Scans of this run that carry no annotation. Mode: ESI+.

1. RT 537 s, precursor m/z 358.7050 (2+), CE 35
340.510 (0.029)
341.592 (0.022)
346.443 (0.064)
348.929 (0.032)
350.125 (1.000)
350.824 (0.139)
352.133 (0.146)

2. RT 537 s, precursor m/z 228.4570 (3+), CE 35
190.182 (0.134)
191.097 (0.100)
205.156 (0.182)
206.641 (0.061)
213.527 (0.074)
216.856 (0.286)
222.727 (1.000)
258.256 (0.080)
269.365 (0.122)
278.265 (0.371)

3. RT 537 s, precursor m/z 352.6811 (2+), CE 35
295.581 (0.035)
335.685 (0.189)
336.444 (0.027)
343.587 (0.110)
344.374 (1.000)
576.301 (0.034)

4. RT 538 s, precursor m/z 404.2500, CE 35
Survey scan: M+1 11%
240.133 (0.180)
257.257 (0.044)
258.206 (0.165)
275.297 (0.067)
276.186 (0.228)
285.313 (0.063)
368.297 (0.038)
386.210 (1.000)
387.239 (0.068)
395.435 (0.059)

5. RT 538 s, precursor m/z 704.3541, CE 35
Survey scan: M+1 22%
497.541 (0.094)
515.477 (0.121)
558.324 (0.068)
559.430 (0.059)
572.267 (0.065)
576.362 (0.205)
590.491 (0.074)
669.528 (0.082)
686.449 (0.228)
687.472 (1.000)

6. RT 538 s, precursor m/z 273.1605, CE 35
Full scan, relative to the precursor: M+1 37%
129.025 (0.030)
130.046 (0.038)
147.054 (0.101)
228.118 (0.063)
246.748 (0.070)
256.278 (0.069)
263.883 (0.526)
264.781 (1.000)
267.174 (0.093)
268.100 (0.028)

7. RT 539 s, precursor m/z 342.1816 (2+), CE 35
275.544 (0.071)
284.797 (0.162)
324.617 (0.175)
325.284 (0.038)
333.431 (1.000)
334.283 (0.039)
409.279 (0.083)
537.321 (0.129)
538.364 (0.051)
555.363 (0.133)

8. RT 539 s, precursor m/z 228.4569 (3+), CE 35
190.218 (0.189)
191.123 (0.090)
205.231 (0.186)
206.787 (0.080)
213.481 (0.099)
217.009 (0.373)
222.803 (1.000)
258.120 (0.083)
269.340 (0.151)
278.303 (0.472)

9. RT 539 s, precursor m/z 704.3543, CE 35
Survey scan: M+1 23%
515.371 (0.096)
522.440 (0.053)
559.219 (0.078)
572.374 (0.080)
576.425 (0.174)
590.485 (0.063)
669.414 (0.117)
685.631 (0.042)
686.620 (0.261)
687.464 (1.000)

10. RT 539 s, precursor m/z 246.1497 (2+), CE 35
119.988 (0.028)
195.623 (0.081)
215.239 (0.193)
228.505 (0.106)
237.302 (1.000)
238.164 (0.032)
239.906 (0.045)
320.893 (0.028)
372.303 (0.198)
390.282 (0.251)

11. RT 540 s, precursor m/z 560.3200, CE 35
269.174 (0.063)
397.323 (0.104)
414.354 (1.000)
432.346 (0.120)
525.483 (0.095)
533.049 (0.085)
542.285 (0.312)
543.430 (0.459)
547.940 (0.074)
551.996 (0.120)

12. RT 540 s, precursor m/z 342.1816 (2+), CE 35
275.511 (0.038)
284.778 (0.184)
323.198 (0.047)
324.624 (0.177)
333.453 (1.000)
334.323 (0.055)
409.289 (0.071)
537.298 (0.117)
538.348 (0.036)
555.379 (0.130)

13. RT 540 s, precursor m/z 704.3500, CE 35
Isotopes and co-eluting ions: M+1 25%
515.385 (0.111)
559.380 (0.070)
572.498 (0.103)
576.340 (0.174)
590.453 (0.065)
651.440 (0.046)
669.346 (0.155)
685.423 (0.090)
686.626 (0.303)
687.445 (1.000)

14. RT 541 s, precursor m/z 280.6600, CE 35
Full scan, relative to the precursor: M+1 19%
130.046 (0.059)
146.949 (0.115)
258.252 (0.048)
263.107 (0.306)
263.733 (0.110)
268.814 (0.096)
271.930 (1.000)
272.799 (0.107)
274.199 (0.049)
275.033 (0.080)

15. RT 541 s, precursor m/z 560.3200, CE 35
397.373 (0.158)
414.421 (1.000)
431.375 (0.076)
432.324 (0.114)
525.443 (0.073)
533.554 (0.128)
541.491 (0.097)
542.469 (0.378)
543.382 (0.452)
550.851 (0.140)

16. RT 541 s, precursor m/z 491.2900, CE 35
227.183 (0.146)
244.195 (0.153)
363.271 (0.041)
372.380 (1.000)
429.373 (0.320)
447.376 (0.065)
472.419 (0.043)
473.386 (0.226)
474.420 (0.167)
481.867 (0.082)

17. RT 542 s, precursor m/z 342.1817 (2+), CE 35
275.548 (0.048)
284.782 (0.186)
323.283 (0.044)
324.603 (0.173)
325.410 (0.037)
333.419 (1.000)
334.318 (0.047)
409.282 (0.089)
537.335 (0.117)
555.387 (0.114)

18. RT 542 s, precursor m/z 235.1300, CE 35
129.074 (0.228)
147.050 (0.654)
166.159 (0.700)
186.044 (0.221)
203.801 (0.428)
209.034 (0.211)
218.141 (0.208)
225.810 (1.000)
229.152 (0.654)
231.184 (0.227)

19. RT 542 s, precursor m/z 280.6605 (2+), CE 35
147.030 (0.106)
254.140 (0.061)
263.240 (0.301)
268.802 (0.081)
271.910 (1.000)
272.749 (0.103)
274.857 (0.116)
414.337 (0.380)
415.468 (0.081)
432.352 (0.151)

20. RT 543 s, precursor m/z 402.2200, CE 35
216.064 (0.288)
294.815 (0.443)
349.879 (0.222)
356.016 (0.562)
364.676 (1.000)
376.017 (0.866)
380.253 (0.134)
385.384 (0.129)
390.359 (0.515)
394.486 (0.270)

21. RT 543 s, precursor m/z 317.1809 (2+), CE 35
290.510 (0.030)
299.417 (0.072)
300.308 (0.039)
305.439 (0.049)
308.116 (0.286)
308.828 (1.000)
310.846 (0.166)
393.422 (0.022)
505.349 (0.112)
506.374 (0.021)

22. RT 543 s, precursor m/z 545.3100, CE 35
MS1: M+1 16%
271.278 (0.175)
398.278 (0.084)
399.349 (1.000)
417.353 (0.119)
510.340 (0.121)
511.400 (0.069)
526.379 (0.146)
527.370 (0.334)
528.418 (0.363)
536.203 (0.095)

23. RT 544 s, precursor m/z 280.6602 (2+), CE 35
146.934 (0.104)
263.201 (0.316)
268.602 (0.077)
269.439 (0.055)
271.901 (1.000)
272.747 (0.080)
274.405 (0.114)
414.327 (0.410)
415.400 (0.091)
432.318 (0.128)

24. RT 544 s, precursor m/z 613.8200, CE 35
226.020 (0.262)
340.376 (0.307)
486.353 (0.293)
514.112 (0.347)
532.843 (0.260)
551.545 (0.364)
578.410 (0.311)
595.867 (0.398)
596.565 (1.000)
604.979 (0.799)

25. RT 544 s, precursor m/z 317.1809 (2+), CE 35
281.550 (0.021)
299.435 (0.066)
300.334 (0.025)
305.460 (0.032)
308.619 (1.000)
309.243 (0.169)
310.866 (0.125)
505.470 (0.061)

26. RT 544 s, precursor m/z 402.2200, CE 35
216.019 (0.078)
337.702 (0.084)
355.794 (0.143)
364.754 (0.191)
375.924 (0.296)
384.147 (0.146)
384.904 (0.150)
390.469 (0.068)
393.467 (1.000)
394.338 (0.079)

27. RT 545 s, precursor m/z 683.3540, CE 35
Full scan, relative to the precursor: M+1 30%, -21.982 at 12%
409.303 (0.058)
412.384 (0.061)
440.387 (0.111)
537.229 (0.170)
555.436 (1.000)
568.485 (0.395)
648.441 (0.107)
665.485 (0.750)
666.431 (0.254)
674.309 (0.039)

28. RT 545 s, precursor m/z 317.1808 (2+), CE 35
299.539 (0.074)
300.191 (0.027)
305.541 (0.023)
307.606 (0.109)
308.658 (1.000)
309.339 (0.053)
310.536 (0.037)
311.248 (0.079)
393.360 (0.031)
505.289 (0.123)

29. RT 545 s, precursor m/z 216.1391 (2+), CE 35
129.017 (0.031)
130.098 (0.021)
147.095 (0.040)
198.388 (0.058)
207.776 (1.000)
210.503 (0.054)
285.178 (0.030)
286.168 (0.117)
303.224 (0.031)
304.229 (0.084)

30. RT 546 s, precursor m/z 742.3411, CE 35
499.451 (0.072)
579.348 (0.040)
596.409 (0.044)
597.427 (0.028)
706.437 (0.036)
707.398 (0.065)
723.560 (0.067)
724.467 (0.446)
725.511 (1.000)

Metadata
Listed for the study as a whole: food metagenome, blank sample
Acquired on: LTQ-FT (Thermo Fisher Scientific)
This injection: food: Natto; organism: food metagenome
Dataset: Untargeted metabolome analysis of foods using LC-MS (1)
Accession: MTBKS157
